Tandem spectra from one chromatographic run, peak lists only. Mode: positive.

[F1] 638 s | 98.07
strong (>30%): 98.072
medium (5-30%): 81.045
weak (<5%): 80.050 81.070

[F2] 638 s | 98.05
strong (>30%): 98.048 81.045
weak (<5%): 87.005 81.070

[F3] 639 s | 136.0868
strong (>30%): 136.087
medium (5-30%): 95.061 109.076 96.069
weak (<5%): 91.055 119.060 107.061 92.033

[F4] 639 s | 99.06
strong (>30%): 82.066
medium (5-30%): 81.070 88.005
weak (<5%): 97.010

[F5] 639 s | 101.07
strong (>30%): 101.071
medium (5-30%): 83.050 84.081 84.069
weak (<5%): 84.089

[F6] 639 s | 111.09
strong (>30%): 111.092 88.005
medium (5-30%): 97.010
weak (<5%): 94.066

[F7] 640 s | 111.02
strong (>30%): 88.005 97.010
medium (5-30%): 94.066

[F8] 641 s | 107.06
strong (>30%): 107.061 91.055
medium (5-30%): 80.050 105.071

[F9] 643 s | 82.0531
strong (>30%): 82.053 81.045 82.066
medium (5-30%): 82.049

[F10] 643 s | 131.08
strong (>30%): 88.005 115.964
medium (5-30%): 97.010 89.940 107.951 85.077

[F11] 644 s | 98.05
strong (>30%): 98.048 81.045
weak (<5%): 87.004

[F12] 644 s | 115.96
strong (>30%): 93.037 92.948 88.076

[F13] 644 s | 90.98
strong (>30%): 88.005 89.002
medium (5-30%): 84.946

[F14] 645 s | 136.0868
strong (>30%): 136.087 95.061
medium (5-30%): 109.076 96.069 119.061
weak (<5%): 121.101 83.061 107.061 93.070 93.045

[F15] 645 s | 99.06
strong (>30%): 82.066
medium (5-30%): 81.070 88.005 97.010

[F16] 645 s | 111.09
strong (>30%): 111.092 88.005
medium (5-30%): 97.010
weak (<5%): 94.066

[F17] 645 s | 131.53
strong (>30%): 88.005 97.010
medium (5-30%): 115.964 121.966 116.972

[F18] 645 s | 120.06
strong (>30%): 93.045 105.070
medium (5-30%): 92.058

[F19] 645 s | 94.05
strong (>30%): 94.053
medium (5-30%): 89.907

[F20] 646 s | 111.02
strong (>30%): 88.005 97.010
medium (5-30%): 94.065

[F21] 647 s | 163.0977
strong (>30%): 163.098 122.072 123.079 81.045
medium (5-30%): 82.053 136.087 89.060 95.061 146.071 105.034 148.087 121.076
weak (<5%): 140.082 145.065 97.077 120.056 83.061 105.046 107.071 101.097 121.065 110.072

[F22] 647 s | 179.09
strong (>30%): 137.082
medium (5-30%): 179.093 95.061

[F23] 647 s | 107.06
strong (>30%): 107.061 91.055
medium (5-30%): 80.050 105.070
weak (<5%): 95.050

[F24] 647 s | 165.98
strong (>30%): 124.087
medium (5-30%): 142.967 115.964 125.071
weak (<5%): 84.045 148.087

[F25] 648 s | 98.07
strong (>30%): 98.072
medium (5-30%): 81.045
weak (<5%): 83.061 81.071

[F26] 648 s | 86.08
strong (>30%): 86.084 86.080 86.043 86.061
medium (5-30%): 85.077 86.037

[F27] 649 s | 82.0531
strong (>30%): 82.053 81.045 82.066 82.049

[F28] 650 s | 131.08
strong (>30%): 88.005
medium (5-30%): 115.964 97.010 89.940 116.972 85.077
weak (<5%): 107.951

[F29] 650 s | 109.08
strong (>30%): 109.076
medium (5-30%): 82.066 81.071
weak (<5%): 92.050 84.034

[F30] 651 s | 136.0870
strong (>30%): 136.087 95.061
medium (5-30%): 109.076 96.069
weak (<5%): 119.061 93.045 121.102 91.055 121.088 94.049 83.061 114.065 112.104 107.086 125.866 119.040

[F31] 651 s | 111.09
strong (>30%): 111.092 88.005
medium (5-30%): 97.010
weak (<5%): 94.066

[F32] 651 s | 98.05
strong (>30%): 98.048 81.045
weak (<5%): 87.004

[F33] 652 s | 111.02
strong (>30%): 88.005 97.010

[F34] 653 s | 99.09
strong (>30%): 82.066
medium (5-30%): 99.092 81.070 88.005 97.010

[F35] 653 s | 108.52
strong (>30%): 81.071 81.046 82.066
medium (5-30%): 86.007

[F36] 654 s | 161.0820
strong (>30%): 161.082 120.056 93.045
medium (5-30%): 121.064 134.072 119.061 95.061 96.045 111.056

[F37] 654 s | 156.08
strong (>30%): 139.074 98.048 110.072
medium (5-30%): 114.066 156.078

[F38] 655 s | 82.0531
strong (>30%): 82.053 82.049
medium (5-30%): 81.045 82.066

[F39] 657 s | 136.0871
strong (>30%): 136.087 95.061
medium (5-30%): 109.076 96.069
weak (<5%): 119.061 121.102 93.071 83.061

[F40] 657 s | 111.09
strong (>30%): 111.092 88.005
medium (5-30%): 97.010
weak (<5%): 94.065

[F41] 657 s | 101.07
strong (>30%): 101.071
medium (5-30%): 83.050 84.081 89.002 84.069

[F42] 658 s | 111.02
strong (>30%): 88.005 97.010
weak (<5%): 94.066

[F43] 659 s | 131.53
strong (>30%): 88.005
medium (5-30%): 97.010 115.964 121.966
weak (<5%): 116.972

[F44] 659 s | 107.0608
strong (>30%): 107.061 80.050
medium (5-30%): 91.055 105.070
weak (<5%): 95.050

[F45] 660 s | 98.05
strong (>30%): 98.048 81.045
weak (<5%): 80.050 95.861

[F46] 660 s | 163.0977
strong (>30%): 163.098 122.072 81.045
medium (5-30%): 123.079 82.053 136.087 105.034 95.061 121.065 140.082
weak (<5%): 89.060 148.087 146.071 135.080 145.065 98.072 110.072

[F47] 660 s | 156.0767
strong (>30%): 110.072 139.074 98.048
medium (5-30%): 114.066 156.077

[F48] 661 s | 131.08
strong (>30%): 88.005 97.010 115.964
medium (5-30%): 116.972 89.940
weak (<5%): 107.951 85.077

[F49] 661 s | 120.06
strong (>30%): 93.045 105.070
medium (5-30%): 92.058

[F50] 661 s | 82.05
strong (>30%): 82.053 81.045 82.049
medium (5-30%): 82.066

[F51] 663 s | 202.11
strong (>30%): 161.082
medium (5-30%): 202.109 114.956 178.960 179.093 120.056

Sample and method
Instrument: Q Exactive
Study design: Streptomyces albus J1074 was grown on ISP2 agar for 6 days and extracted with butanol and methanol. An uninoculated ISP2 agar extract serves as the medium blank for metabolite profiling.
Preparation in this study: Grown on ISP2 agar 6 days; extracted with butanol or methanol; Q Exactive LC-MS/MS.
This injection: strain: J1074; medium: ISP2 agar; time: 6 days; run type: medium control
Data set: Streptomyces albus J1074
